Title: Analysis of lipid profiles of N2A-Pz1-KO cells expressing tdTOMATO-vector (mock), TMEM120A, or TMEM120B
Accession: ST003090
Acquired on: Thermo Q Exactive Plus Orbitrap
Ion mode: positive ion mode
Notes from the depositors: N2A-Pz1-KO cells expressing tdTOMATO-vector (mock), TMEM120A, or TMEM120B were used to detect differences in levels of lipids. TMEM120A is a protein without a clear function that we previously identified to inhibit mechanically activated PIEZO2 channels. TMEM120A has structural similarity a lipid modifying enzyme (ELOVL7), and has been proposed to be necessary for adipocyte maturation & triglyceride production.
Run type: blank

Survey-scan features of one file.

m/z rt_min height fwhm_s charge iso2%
419.2740 8.50 2.2e5 17 - -
360.2889 8.50 1.8e5 17 - -
466.2092 8.50 9.2e4 16 - -
334.3306 8.50 7.3e4 15 - -
361.1454 8.50 7.0e4 11 - -
380.2993 8.50 6.6e4 10 - -
459.1889 8.51 5.7e4 5 - -
330.3358 8.52 5.1e5 14 - -
400.1804 8.52 2.0e5 16 - -
313.2727 8.52 9.6e4 11 - -
316.1253 8.52 8.0e4 3 - -
349.1801 8.52 7.3e4 12 - -
361.4397 8.52 6.6e4 12 - -
338.2892 8.52 5.8e4 4 - -
431.8910 8.53 6.4e4 6 - -
380.2784 8.53 5.4e5 21 - -
661.3542 8.53 2.2e5 12 1 -
344.2245 8.53 1.7e5 12 - -
488.3574 8.53 1.5e5 14 1 -
497.1433 8.53 1.1e5 13 - -
374.3430 8.53 7.1e4 6 - -
371.1004 8.53 5.7e4 8 - -
301.1402 8.54 8.8e5 21 1 -
401.1749 8.54 6.7e4 16 - -
697.3180 8.54 6.4e4 5 - -
325.2534 8.54 5.6e4 4 - -
389.1105 8.56 1.9e5 12 - -
324.2161 8.57 2.7e5 21 - -
381.2816 8.59 1.4e5 19 - -
332.3151 8.59 1.7e5 13 1 -
336.2736 8.61 1.2e5 21 1 -
444.3312 8.61 1.1e5 13 1 -
371.1620 8.61 1.0e5 14 - -
316.2475 8.61 6.9e4 5 - -
446.3105 8.62 5.9e4 14 - -
657.9928 8.63 5.9e4 28 - -
394.3156 8.65 6.1e4 14 - -
398.2680 8.66 6.0e4 8 - -
412.2835 8.67 5.8e4 8 - -
400.3050 8.68 7.0e4 12 - -
322.2945 8.70 2.2e5 21 - -
305.2679 8.72 1.5e5 16 - -
357.3550 8.72 7.2e4 16 - -
350.2894 8.78 7.3e4 29 - -
356.3517 8.78 2.6e5 18 - -
356.2790 8.78 1.3e5 15 1 -
360.3619 8.81 6.4e4 14 - -
340.2840 8.83 7.9e4 16 - -
312.2527 8.86 7.0e5 13 1 -
375.2372 8.86 7.2e4 12 - -
317.2081 8.88 2.1e5 13 1 -
339.1951 8.88 7.9e4 13 - -
358.2405 8.92 9.2e4 17 - -
644.4933 8.92 5.8e4 18 1 -
405.2379 8.94 7.5e4 10 - -
329.1589 8.95 2.5e5 13 1 -
329.2105 8.95 1.8e5 14 - -
448.2901 8.95 1.6e5 12 1 -
476.3211 8.96 9.9e4 11 1 -
490.3367 8.97 9.3e5 13 1 5
504.3523 8.97 7.4e5 13 1 6
425.2138 8.97 4.7e5 13 1 3
420.2584 8.97 7.4e4 13 1 -
385.1775 8.97 5.9e4 16 - -
403.2319 8.97 2.6e6 13 1 -
366.3207 9.01 9.7e4 13 1 -
346.3309 9.02 3.2e5 14 1 -
600.4672 9.02 8.7e4 16 - -
331.2837 9.06 6.5e4 16 - -
556.4412 9.07 1.2e5 19 1 -
313.1540 9.08 8.6e4 15 - -
353.2655 9.09 9.5e4 13 - -
313.2731 9.10 9.9e4 26 - -
345.2266 9.10 9.0e4 12 1 -
365.2275 9.10 5.7e4 13 - -
309.2030 9.11 5.8e5 13 1 -
304.2477 9.12 4.8e6 13 1 1
332.2789 9.12 1.9e5 13 1 -
360.3103 9.12 5.8e4 14 1 -
301.2370 9.13 2.5e5 12 1 -
374.3259 9.13 1.7e5 13 1 -
512.4151 9.14 1.5e5 17 1 -
388.3414 9.14 7.4e4 18 1 -
323.2187 9.15 3.0e5 13 1 -
301.2159 9.15 9.6e4 16 - -
346.2946 9.15 6.0e4 15 - -
318.2634 9.16 1.1e5 18 - -
328.3204 9.16 9.0e4 15 1 -
310.2371 9.18 1.6e5 13 1 -
311.2938 9.18 1.1e5 13 1 -
463.1299 9.19 2.1e5 11 1 -
319.1899 9.19 1.4e5 11 1 -
468.3889 9.20 2.1e5 17 1 5
369.1244 9.20 2.0e5 12 - -
480.1566 9.22 1.9e5 11 1 21
470.2449 9.22 1.4e5 13 1 -
456.2292 9.22 1.1e5 13 1 -
311.2186 9.23 2.1e5 15 - -
306.2633 9.24 7.4e5 12 - -
397.2901 9.24 5.9e4 15 1 -
312.3619 9.25 9.3e4 13 1 -
658.5092 9.25 7.6e4 17 - -
376.3416 9.26 2.1e5 14 1 6
334.2946 9.26 1.0e5 13 - -
390.3571 9.26 5.9e4 13 1 -
358.3675 9.27 3.2e5 14 1 -
307.2666 9.28 1.3e5 13 - -
330.2998 9.29 1.4e5 24 1 -
372.3467 9.33 1.6e5 22 - -
370.2947 9.33 1.1e5 17 - -
341.3045 9.33 7.6e4 39 1 -
509.3305 9.34 1.2e5 12 1 -
614.4831 9.34 1.2e5 16 - -
321.2057 9.34 1.0e5 13 1 -
588.4690 9.35 8.0e4 12 - -
424.3627 9.36 2.1e5 18 1 -
338.2321 9.36 1.5e5 14 - -
574.4533 9.36 9.0e4 12 - -
339.2500 9.36 7.4e4 23 1 -
570.4570 9.40 1.7e5 15 1 8
326.2685 9.41 3.8e5 16 1 -
314.3412 9.41 1.2e5 14 - -
331.2238 9.42 1.1e5 16 1 -
336.3255 9.45 1.3e5 15 - -
307.2237 9.45 9.3e4 26 - -
475.2966 9.45 6.2e4 10 1 -
380.3364 9.47 2.0e5 17 1 -
355.1899 9.47 1.2e5 13 1 -
442.2947 9.47 9.6e4 12 - -
372.2164 9.48 1.3e5 12 - -
377.1717 9.48 5.8e4 11 1 -
526.4308 9.51 2.4e5 16 - -
375.1560 9.53 3.0e6 12 1 3
370.2008 9.54 5.9e6 13 1 3
353.1742 9.54 1.2e6 13 1 3
441.2823 9.54 2.1e5 12 - -
321.2394 9.54 1.3e5 41 1 -
527.4343 9.54 7.8e4 15 - -
398.2320 9.55 5.5e5 13 1 -
454.2945 9.55 4.1e5 13 - -
440.2790 9.57 6.7e5 14 - -
391.1299 9.57 1.4e5 13 - -
455.2978 9.57 1.3e5 13 1 -
426.2632 9.57 9.9e4 15 1 -
384.2161 9.57 8.6e4 13 - -
316.2841 9.57 7.2e4 29 1 -
341.2655 9.58 6.8e4 11 - -
420.4040 9.58 6.0e4 21 1 -
406.3884 9.59 9.4e4 13 1 -
413.2064 9.59 7.7e4 12 1 -
336.3102 9.60 3.4e5 12 1 -
483.4079 9.61 8.1e4 14 1 -
311.2547 9.61 5.8e4 21 1 -
482.4045 9.63 3.0e5 15 - -
319.2838 9.64 1.6e5 13 1 -
306.2997 9.64 1.4e5 22 1 -
408.2291 9.65 7.5e4 11 - -
363.1714 9.66 2.6e5 12 1 -
352.3205 9.66 1.4e5 15 - -
464.2918 9.67 7.9e5 11 1 5
343.2110 9.67 8.1e4 12 1 -
450.2761 9.68 6.8e5 11 1 4
385.1532 9.69 8.7e4 13 - -
453.4408 9.69 6.0e4 15 1 -
438.3784 9.70 3.0e5 15 - -
439.3818 9.73 8.1e4 14 1 -
320.3154 9.75 7.4e4 13 - -
337.1557 9.76 1.3e5 12 1 -
360.2317 9.76 9.6e4 11 - -
315.1739 9.77 7.7e5 12 1 -
394.3522 9.83 2.3e5 14 1 -
628.4988 9.87 6.7e4 20 1 -
420.3315 9.88 5.9e4 13 1 -
554.1756 9.90 6.2e5 11 1 25
371.1008 9.90 1.4e5 12 1 17
309.2395 9.91 1.6e5 12 - -
374.3624 9.94 2.5e5 14 1 -
540.4467 9.94 1.2e5 20 1 -
584.4728 9.96 9.4e4 19 - -
420.4042 9.96 5.8e4 15 - -
333.2995 9.97 7.4e4 17 - -
350.3261 9.99 1.8e5 16 1 -
496.4203 10.14 1.6e5 17 1 -
337.2707 10.17 1.5e5 12 - -
710.3935 10.17 1.1e5 11 1 11
637.3044 10.18 2.5e6 11 1 8
452.3939 10.18 1.8e5 15 1 -
654.3310 10.19 4.0e6 11 1 8
659.2861 10.19 1.2e6 11 1 7
682.3621 10.19 7.4e5 11 1 9
668.3465 10.19 1.1e5 10 - -
315.2525 10.19 8.3e4 12 - -
697.3617 10.19 1.6e5 10 1 10
697.3372 10.19 1.2e5 11 1 -
738.4247 10.20 1.3e6 11 1 10
724.4091 10.20 1.1e6 11 1 11
675.2602 10.20 1.0e5 10 - -
309.2756 10.24 1.5e5 12 1 -
408.3678 10.30 1.5e5 16 - -
330.2998 10.31 9.3e4 15 1 -
